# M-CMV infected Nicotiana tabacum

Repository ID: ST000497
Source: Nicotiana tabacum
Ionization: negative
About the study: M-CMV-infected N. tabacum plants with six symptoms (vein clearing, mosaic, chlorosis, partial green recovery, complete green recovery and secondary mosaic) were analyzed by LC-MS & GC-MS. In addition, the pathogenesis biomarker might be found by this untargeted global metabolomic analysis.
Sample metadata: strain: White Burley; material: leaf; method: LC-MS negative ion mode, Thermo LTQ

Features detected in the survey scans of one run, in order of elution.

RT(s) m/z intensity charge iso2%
16 266.8 7.1e2 - -
25 178.3 1.3e3 - -
31 88.2 2.9e3 - -
34 612.9 5.8e3 1 -
34 405.1 5.1e3 1 -
34 391.1 3.5e3 - -
34 421.0 3.0e3 - -
34 85.1 1.9e3 - -
34 290.4 1.4e3 - -
34 638.3 3.6e3 1 -
34 631.0 8.3e2 - -
34 311.1 8.1e2 - -
36 294.8 5.7e3 - -
36 319.0 4.0e3 - -
36 390.2 3.0e3 - -
36 284.3 1.7e3 - -
36 128.2 1.7e3 - -
36 488.7 6.1e3 - -
36 159.0 4.4e3 - -
36 617.0 3.1e3 - -
37 188.2 5.1e3 - -
37 300.2 4.4e3 - -
37 484.6 4.1e3 - -
37 160.1 3.5e3 - -
37 177.1 3.0e3 - -
37 187.0 3.0e3 - -
37 507.0 5.7e3 - -
37 277.0 5.0e3 - -
37 418.9 4.3e3 - -
37 518.9 4.2e3 - -
37 189.0 2.9e3 - -
37 302.1 2.4e3 - -
37 376.0 5.9e3 - -
37 345.0 5.8e3 - -
37 317.0 5.6e3 - -
37 424.9 5.4e3 - -
37 320.0 5.3e3 - -
37 346.9 5.3e3 - -
37 384.9 5.0e3 - -
37 331.0 4.4e3 - -
37 480.9 4.3e3 - -
37 520.9 3.5e3 - -
37 594.1 2.3e3 - -
38 472.8 6.0e3 - -
38 540.8 5.4e3 - -
38 682.8 4.9e3 - -
38 755.8 4.6e3 - -
38 532.9 4.6e3 1 -
38 681.2 4.3e3 - -
38 535.0 4.2e3 - -
38 762.0 4.2e3 - -
38 530.9 3.8e3 - -
38 351.0 3.7e3 - -
38 547.9 3.6e3 - -
38 727.9 3.4e3 - -
38 794.8 3.4e3 - -
38 696.1 3.4e3 - -
38 621.1 3.3e3 - -
38 496.9 3.3e3 - -
38 982.9 3.2e3 - -
38 842.0 3.2e3 - -
38 202.0 3.2e3 - -
38 596.0 3.0e3 - -
38 520.0 2.9e3 - -
38 127.1 2.8e3 - -
38 884.8 2.7e3 - -
38 582.9 2.7e3 - -
38 808.2 2.2e3 - -
38 697.1 5.9e3 - -
38 475.8 5.8e3 - -
38 439.8 5.5e3 - -
38 575.7 5.5e3 - -
38 773.9 5.5e3 - -
38 276.0 5.4e3 - -
38 786.3 5.4e3 1 -
38 613.8 5.3e3 - -
38 776.1 5.3e3 - -
38 512.9 5.2e3 - -
38 752.8 5.0e3 - -
38 652.8 4.9e3 - -
38 797.2 4.9e3 - -
38 372.8 4.8e3 - -
38 376.9 4.8e3 - -
38 585.7 4.7e3 - -
38 678.6 4.6e3 - -
38 578.9 4.6e3 - -
38 239.0 4.5e3 - -
38 535.9 4.5e3 - -
38 671.8 4.5e3 - -
38 536.8 4.5e3 - -
38 522.9 4.5e3 - -
38 747.4 4.4e3 - -
38 597.9 4.4e3 - -
38 714.6 4.2e3 - -
38 572.7 4.2e3 - -
38 790.7 4.2e3 1 -
38 692.8 4.2e3 - -
38 691.7 4.2e3 - -
38 612.8 4.1e3 - -
38 920.7 4.1e3 - -
38 665.8 4.1e3 - -
38 812.8 4.1e3 - -
38 813.6 4.1e3 - -
38 876.8 4.0e3 - -
38 754.9 4.0e3 - -
38 664.8 4.0e3 - -
38 614.8 3.9e3 - -
38 831.8 3.9e3 - -
38 766.8 3.9e3 - -
38 732.7 3.9e3 - -
38 948.5 3.9e3 - -
38 673.8 3.8e3 - -
38 541.9 3.8e3 - -
38 653.8 3.7e3 - -
38 885.4 3.7e3 - -
38 477.9 3.7e3 - -
38 737.6 3.7e3 - -
38 744.7 3.5e3 - -
38 178.1 3.5e3 - -
38 422.0 3.4e3 - -
38 818.6 3.4e3 - -
38 646.7 3.4e3 - -
38 846.0 3.4e3 - -
38 329.1 3.3e3 - -
38 720.9 3.2e3 - -
38 912.2 3.2e3 - -
38 581.9 3.1e3 - -
38 693.9 3.1e3 - -
38 943.3 3.0e3 - -
38 726.8 2.9e3 - -
38 847.6 2.8e3 - -
38 616.7 2.8e3 - -
39 436.1 6.0e3 - -
39 778.7 5.6e3 1 -
39 539.8 5.3e3 - -
39 904.5 5.1e3 - -
39 638.9 4.9e3 - -
39 440.9 4.9e3 - -
39 903.5 4.9e3 - -
39 586.7 4.9e3 - -
39 874.0 4.7e3 1 -
39 688.9 4.4e3 - -
39 234.3 4.2e3 - -
39 745.7 4.1e3 - -
39 971.5 4.0e3 - -
39 772.8 3.8e3 - -
39 699.4 3.8e3 - -
39 677.8 3.7e3 - -
39 637.8 3.6e3 - -
39 176.0 3.6e3 - -
39 765.3 3.6e3 - -
39 870.8 3.6e3 - -
39 711.8 3.5e3 - -
39 636.8 3.5e3 - -
39 916.0 3.5e3 - -
39 609.8 3.3e3 - -
39 825.7 3.3e3 - -
39 819.6 3.2e3 - -
39 967.3 2.8e3 - -
39 910.6 2.8e3 - -
39 945.5 2.7e3 - -
39 547.0 2.5e3 - -
39 845.2 2.5e3 - -
39 575.0 2.3e3 - -
39 330.0 2.2e3 - -
39 804.5 6.1e3 - -
39 751.7 6.1e3 - -
39 550.8 6.1e3 - -
39 871.6 6.1e3 - -
39 763.0 5.2e3 - -
39 807.5 5.2e3 - -
39 650.8 5.2e3 - -
39 803.3 4.6e3 - -
39 974.2 4.5e3 - -
39 734.9 4.5e3 - -
39 946.5 4.4e3 - -
39 810.6 4.3e3 - -
39 760.9 4.3e3 - -
39 743.6 4.3e3 - -
39 708.7 4.1e3 - -
39 875.6 4.0e3 - -
39 753.7 4.0e3 - -
39 820.1 3.8e3 - -
39 649.9 3.6e3 - -
39 829.2 3.5e3 - -
39 724.3 3.4e3 - -
39 937.6 3.2e3 - -
39 938.6 3.2e3 1 -
39 855.8 3.2e3 - -
39 968.3 3.1e3 - -
39 725.6 2.9e3 - -
39 894.5 2.8e3 - -
39 901.5 2.8e3 - -
39 756.8 2.6e3 - -
39 750.3 2.0e3 - -
40 460.7 6.1e3 - -
40 152.1 6.1e3 - -
40 587.8 6.1e3 - -
40 820.9 6.0e3 - -
40 449.9 6.0e3 - -
